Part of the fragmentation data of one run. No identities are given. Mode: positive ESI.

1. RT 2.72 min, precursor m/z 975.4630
below 25%	581.244 / 654.329 / 639.311 / 655.330 / 582.248 / 640.310 / 966.953 / 641.315 / 656.340 / 583.242 / 657.326 / 525.175 / 526.188
above 25% of base peak	637.305 / 659.283 / 975.463 / 638.309 / 660.288

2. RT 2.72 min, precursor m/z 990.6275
below 25%	336.327 / 353.230 / 637.311 / 354.231 / 353.264 / 655.307 / 353.324 / 655.339 / 337.314 / 319.300 / 354.266 / 212.201 / 369.174 / 638.299
above 25% of base peak	660.292 / 659.287 / 354.336

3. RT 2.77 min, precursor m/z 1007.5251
below 25%	654.334 / 370.301 / 947.497 / 354.335 / 369.296 / 990.631 / 525.177 / 638.308 / 371.300 / 947.530 / 695.363 / 945.491 / 676.256 / 725.426 / 738.410
above 25% of base peak	637.303 / 724.407 / 581.240

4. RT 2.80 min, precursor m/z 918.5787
below 25%	637.347 / 387.280 / 337.019 / 282.292 / 635.253 / 282.276 / 874.279 / 856.392 / 571.230 / 386.281
above 25% of base peak	918.585 / 637.306 / 581.245 / 531.270

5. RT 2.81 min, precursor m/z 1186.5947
below 25%	639.305 / 637.303 / 656.339 / 398.200 / 549.307 / 548.292 / 654.324 / 119.088 / 654.349 / 397.208 / 550.298 / 655.321 / 655.352
above 25% of base peak	1186.606 / 532.278 / 533.279 / 531.275 / 638.309

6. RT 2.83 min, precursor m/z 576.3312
below 25%	397.202 / 411.184 / 263.129 / 133.063 / 307.118 / 558.455
above 25% of base peak	531.274 / 576.331 / 119.085

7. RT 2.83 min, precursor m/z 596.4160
below 25%	579.481 / 543.473 / 137.059 / 543.362 / 525.457 / 427.360 / 579.389 / 279.237 / 468.355 / 449.361 / 543.384 / 578.500 / 468.374 / 141.018 / 194.064
above 25% of base peak	596.413 / 561.482 / 403.358

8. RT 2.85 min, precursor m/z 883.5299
below 25%	883.526 / 353.228
above 25% of base peak	553.254

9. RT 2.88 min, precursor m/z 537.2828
below 25%	403.208 / 269.138 / 211.019 / 229.028 / 274.990 / 477.246 / 372.941 / 104.108 / 135.062 / 215.079 / 184.073 / 417.167 / 416.933 / 478.115 / 181.005 / 282.045
above 25% of base peak	537.281 / 481.155

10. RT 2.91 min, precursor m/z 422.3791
below 25%	151.097 / 369.258 / 301.269 / 405.295 / 387.272 / 133.086 / 89.060 / 88.116 / 195.125 / 257.999 / 89.071 / 318.263 / 313.267 / 405.277 / 241.983
above 25% of base peak	319.284 / 422.383 / 405.362

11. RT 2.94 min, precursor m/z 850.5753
below 25%	320.314 / 303.290 / 307.120 / 850.581 / 119.088 / 548.299 / 397.207 / 819.518 / 746.461 / 850.566 / 411.194 / 790.346 / 107.070 / 553.265
above 25% of base peak	531.272

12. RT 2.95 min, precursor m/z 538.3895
below 25%	521.420 / 184.073 / 503.410 / 520.374 / 482.164 / 104.108 / 223.169 / 481.162 / 211.021 / 404.219 / 229.030 / 467.399 / 536.675 / 355.323 / 125.000 / 520.401 / 478.247
above 25% of base peak	538.387

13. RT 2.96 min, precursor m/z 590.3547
below 25%	555.444 / 573.448 / 60.066 / 573.314 / 277.219 / 119.084 / 588.456 / 531.294 / 519.436 / 513.224 / 184.072 / 507.355 / 397.291 / 537.426 / 530.010 / 530.136
above 25% of base peak	59.062 / 531.270

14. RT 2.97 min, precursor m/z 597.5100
below 25%	403.216 / 561.484 / 281.248 / 317.267 / 299.256 / 526.458 / 455.143 / 555.275 / 269.135 / 263.237 / 579.441
above 25% of base peak	562.489 / 537.282 / 59.063 / 544.483 / 579.499 / 597.511 / 580.501

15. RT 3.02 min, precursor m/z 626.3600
below 25%	88.113 / 609.395 / 433.365 / 167.071 / 591.514 / 591.483 / 609.439 / 591.445 / 521.909 / 433.397 / 311.214 / 297.244 / 534.303 / 477.863 / 591.460
above 25% of base peak	626.360

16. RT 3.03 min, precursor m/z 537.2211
below 25%	274.991 / 229.036 / 312.924 / 135.063 / 99.028 / 372.958 / 83.049 / 477.252 / 372.939 / 355.086 / 425.085 / 417.163 / 184.070 / 281.052
above 25% of base peak	481.157 / 269.136 / 211.020 / 403.213

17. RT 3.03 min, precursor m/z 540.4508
below 25%	523.258 / 469.405 / 459.422 / 159.077 / 484.198 / 131.088 / 505.101 / 451.400 / 160.083 / 459.405 / 133.085 / 237.182
above 25% of base peak	505.424 / 540.451 / 523.431 / 487.415 / 327.201 / 251.206

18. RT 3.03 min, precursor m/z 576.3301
below 25%	397.202 / 263.126 / 434.160 / 133.063 / 411.185 / 307.116 / 558.460 / 559.309
above 25% of base peak	531.272 / 576.333 / 119.086

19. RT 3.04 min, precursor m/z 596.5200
below 25%	579.493 / 543.467 / 543.490 / 578.470 / 449.370 / 525.449 / 525.467 / 596.527 / 279.230 / 536.280 / 403.367 / 579.472 / 419.381 / 268.134 / 419.357 / 579.386 / 123.118
above 25% of base peak	561.484

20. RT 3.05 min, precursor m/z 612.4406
below 25%	151.074 / 263.232 / 559.462 / 559.485 / 152.078 / 417.365 / 484.382 / 299.253 / 245.224
above 25% of base peak	279.233 / 315.252 / 595.493 / 297.244 / 577.476 / 612.432 / 419.382 / 559.390 / 418.378

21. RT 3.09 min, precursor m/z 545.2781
below 25%	183.041 / 379.105 / 165.029
above 25% of base peak	435.169 / 545.279 / 229.003

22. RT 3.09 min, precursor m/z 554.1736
below 25%	223.063 / 554.178 / 281.050 / 266.999 / 537.152 / 519.141 / 207.031 / 420.190 / 297.084 / 285.007 / 429.087 / 225.045 / 341.020 / 419.185
above 25% of base peak	371.100 / 355.071

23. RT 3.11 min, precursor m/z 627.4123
below 25%	610.397 / 434.371 / 567.376 / 203.143 / 610.463
above 25% of base peak	219.174 / 627.414

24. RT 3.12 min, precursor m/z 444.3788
below 25%	409.358 / 341.233 / 310.215 / 363.285 / 325.258 / 381.367 / 427.381 / 402.246 / 363.369 / 361.365 / 408.396 / 384.296
above 25% of base peak	324.229 / 444.381 / 59.062 / 342.240 / 384.247 / 323.223

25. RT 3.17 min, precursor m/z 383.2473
below 25%	359.249
above 25% of base peak	323.225 / 341.236 / 383.253

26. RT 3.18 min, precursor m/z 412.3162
below 25%	351.313 / 275.255 / 107.070 / 149.022 / 412.315 / 377.341 / 395.344
above 25% of base peak	352.312

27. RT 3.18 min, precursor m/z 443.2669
below 25%	327.221 / 401.256 / 383.283 / 359.248
above 25% of base peak	323.226 / 443.269 / 341.236 / 383.246 / 309.209

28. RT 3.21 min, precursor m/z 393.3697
below 25%	351.302 / 150.025 / 167.033 / 151.026 / 370.335 / 279.172 / 375.270 / 249.214 / 57.069
above 25% of base peak	352.314 / 149.022

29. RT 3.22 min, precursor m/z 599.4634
below 25%	221.181 / 546.497 / 582.381 / 564.488 / 528.486 / 581.444 / 526.311 / 597.443 / 281.246 / 204.146 / 597.537 / 195.105 / 203.142
above 25% of base peak	599.459 / 220.177 / 219.174

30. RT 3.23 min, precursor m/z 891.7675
below 25%	309.202 / 831.631 / 769.490 / 547.435 / 607.427 / 481.234 / 795.537
above 25% of base peak	607.504 / 735.526 / 323.231 / 341.240 / 795.499 / 831.587 / 607.466 / 327.224 / 667.498 / 625.507 / 323.219

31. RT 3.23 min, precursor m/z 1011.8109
below 25%	727.536 / 309.209 / 685.528 / 653.501 / 635.493 / 383.245 / 951.787 / 327.220
above 25% of base peak	667.517 / 1011.809

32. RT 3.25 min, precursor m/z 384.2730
below 25%	341.235 / 323.223 / 384.278 / 367.270 / 119.088 / 349.339 / 331.043 / 283.171 / 367.355 / 366.317 / 349.035 / 149.022 / 59.061 / 107.047 / 181.087 / 367.329
above 25% of base peak	324.229 / 342.243

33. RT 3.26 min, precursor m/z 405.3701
below 25%	278.218 / 387.327 / 370.275 / 345.213 / 327.279 / 95.087 / 205.082 / 345.173 / 341.238 / 69.071 / 179.175 / 352.275 / 307.269 / 59.063
above 25% of base peak	405.372

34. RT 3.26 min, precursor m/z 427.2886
below 25%	175.046 / 385.292 / 385.319
above 25% of base peak	325.259 / 410.371 / 307.254 / 307.242 / 392.226

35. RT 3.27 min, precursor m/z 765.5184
below 25%	653.498 / 635.492 / 367.275 / 729.531 / 383.239 / 310.219 / 481.216 / 723.475 / 645.470 / 705.395 / 401.251 / 748.379 / 705.573
above 25% of base peak	705.466 / 421.364 / 727.531 / 421.221 / 309.209

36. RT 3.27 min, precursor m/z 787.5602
below 25%	309.209 / 653.499 / 383.245 / 327.221 / 635.490 / 607.492 / 461.284 / 668.533 / 401.265
above 25% of base peak	787.557 / 443.268 / 727.537 / 667.523

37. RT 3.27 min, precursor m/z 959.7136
below 25%	615.454 / 615.346 / 616.172 / 615.477 / 598.221 / 617.186 / 615.393 / 597.422
above 25% of base peak	959.713 / 615.428

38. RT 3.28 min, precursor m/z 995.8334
below 25%	935.663 / 935.734 / 693.551 / 597.380 / 651.481 / 597.407 / 637.529 / 219.172 / 385.280 / 420.334 / 711.465 / 652.521 / 597.433 / 399.303
above 25% of base peak	651.536 / 995.831 / 711.567

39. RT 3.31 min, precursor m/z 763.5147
below 25%	667.511 / 635.487 / 653.490 / 309.209 / 383.246 / 616.164 / 401.252 / 419.222 / 419.254 / 419.353 / 634.296 / 327.217 / 745.559 / 727.591 / 705.475 / 353.233
above 25% of base peak	763.509 / 727.536

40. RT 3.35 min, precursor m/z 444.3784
below 25%	310.215 / 323.223 / 384.250 / 328.225 / 383.252 / 342.223 / 342.241 / 327.217 / 427.374 / 172.939 / 427.389 / 381.374 / 297.246
above 25% of base peak	444.381 / 59.064 / 324.228

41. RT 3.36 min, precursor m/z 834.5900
below 25%	355.074 / 177.090 / 714.232 / 88.115
above 25% of base peak	834.589

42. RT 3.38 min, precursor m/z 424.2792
below 25%	364.266 / 323.222 / 407.266 / 89.061 / 195.118 / 133.086 / 133.098 / 407.378 / 383.257 / 364.217 / 322.996
above 25% of base peak	239.149 / 407.335 / 424.276 / 389.339 / 237.149 / 341.235 / 149.024

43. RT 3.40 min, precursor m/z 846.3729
below 25%	551.233 / 623.202 / 279.124 / 133.070 / 119.087 / 695.261 / 829.292 / 397.198
above 25% of base peak	829.346 / 846.364

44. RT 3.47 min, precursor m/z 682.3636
below 25%	609.273 / 622.350 / 665.356 / 119.085 / 531.249 / 411.174 / 237.166 / 59.066 / 353.185 / 564.412 / 133.083 / 279.138 / 665.385
above 25% of base peak	637.333 / 665.334 / 531.273

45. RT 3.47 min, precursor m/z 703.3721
below 25%	643.346 / 703.367 / 679.334 / 363.246 / 430.086 / 662.309 / 643.453 / 663.329 / 312.355
above 25% of base peak	661.326 / 643.312

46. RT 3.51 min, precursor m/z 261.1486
below 25%	140.003 / 99.982 / 201.023 / 160.002 / 158.015 / 116.988 / 220.088 / 177.040 / 139.007
above 25% of base peak	98.976 / 158.994 / 159.036 / 141.005

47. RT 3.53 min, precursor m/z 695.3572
below 25%	59.067 / 583.086 / 59.061
above 25% of base peak	635.448 / 580.542 / 695.347

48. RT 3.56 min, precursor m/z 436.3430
below 25%	279.158 / 401.263 / 195.124 / 57.073 / 419.313 / 88.116 / 113.127 / 95.084 / 167.036
above 25% of base peak	436.338 / 391.282 / 149.024

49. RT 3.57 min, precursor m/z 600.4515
below 25%	415.227 / 532.294 / 317.201 / 133.067 / 529.477 / 583.409 / 565.498 / 547.545 / 480.239
above 25% of base peak	547.508 / 177.092 / 529.504 / 565.520

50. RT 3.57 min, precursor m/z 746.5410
below 25%	413.270 / 728.512 / 177.093 / 184.074 / 391.293 / 729.325 / 657.452 / 413.250 / 356.285 / 547.327 / 356.305
above 25% of base peak	746.540

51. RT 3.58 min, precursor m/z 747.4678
below 25%	674.370 / 177.092 / 413.268 / 618.343 / 587.334 / 438.200 / 456.202 / 506.158 / 178.094 / 414.259 / 184.075 / 730.471 / 581.247
above 25% of base peak	618.315 / 506.196 / 562.263 / 729.519 / 276.095

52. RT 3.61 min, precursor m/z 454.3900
below 25%	419.353 / 401.343 / 437.356 / 279.231 / 149.022 / 221.229 / 301.137 / 135.116 / 219.207 / 437.377 / 437.259 / 235.244 / 437.403 / 419.397
above 25% of base peak	413.267

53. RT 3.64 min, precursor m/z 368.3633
below 25%	351.328 / 333.284 / 333.206 / 351.236 / 351.220 / 221.080 / 333.317 / 310.311 / 101.064 / 239.166 / 83.085 / 57.073 / 351.194 / 88.113 / 327.078
above 25% of base peak	59.063 / 149.023 / 368.364

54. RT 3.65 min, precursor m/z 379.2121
below 25%	232.963 / 257.000 / 172.943 / 274.977 / 362.310 / 258.962 / 318.999 / 258.940 / 316.974 / 154.933 / 275.010 / 258.970 / 98.978 / 276.961 / 276.981
above 25% of base peak	214.953 / 149.024 / 256.965

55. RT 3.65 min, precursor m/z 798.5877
below 25%	149.023 / 798.578 / 780.552 / 279.160 / 167.033 / 261.150 / 184.072 / 408.309 / 113.133
above 25% of base peak	391.284

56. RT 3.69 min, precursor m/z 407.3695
below 25%	389.357 / 366.326 / 263.253 / 133.119 / 151.129 / 390.303 / 149.020 / 217.019 / 222.885 / 214.948 / 119.090 / 109.103 / 57.074 / 261.032 / 258.984 / 242.996 / 365.324
above 25% of base peak	407.370

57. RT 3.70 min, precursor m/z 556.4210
below 25%	371.208 / 133.065 / 357.069 / 373.102 / 539.277 / 371.228 / 496.235 / 539.413 / 405.211 / 435.934 / 209.029 / 225.053 / 387.303 / 268.999 / 503.461 / 482.206
above 25% of base peak	556.422 / 177.090

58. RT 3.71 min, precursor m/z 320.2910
below 25%	98.976 / 200.070 / 219.023 / 241.019 / 102.128 / 140.002 / 116.983
above 25% of base peak	320.295 / 158.996

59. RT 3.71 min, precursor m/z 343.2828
below 25%	326.301 / 298.327 / 105.034 / 71.087 / 183.219
above 25% of base peak	240.233 / 163.079 / 101.023 / 298.307

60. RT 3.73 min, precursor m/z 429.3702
below 25%	341.015 / 89.114 / 59.063 / 383.344
above 25% of base peak	429.372 / 369.192 / 412.385 / 165.085

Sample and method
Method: reversed phase LC-QTOF
Run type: pooled QC
Dataset: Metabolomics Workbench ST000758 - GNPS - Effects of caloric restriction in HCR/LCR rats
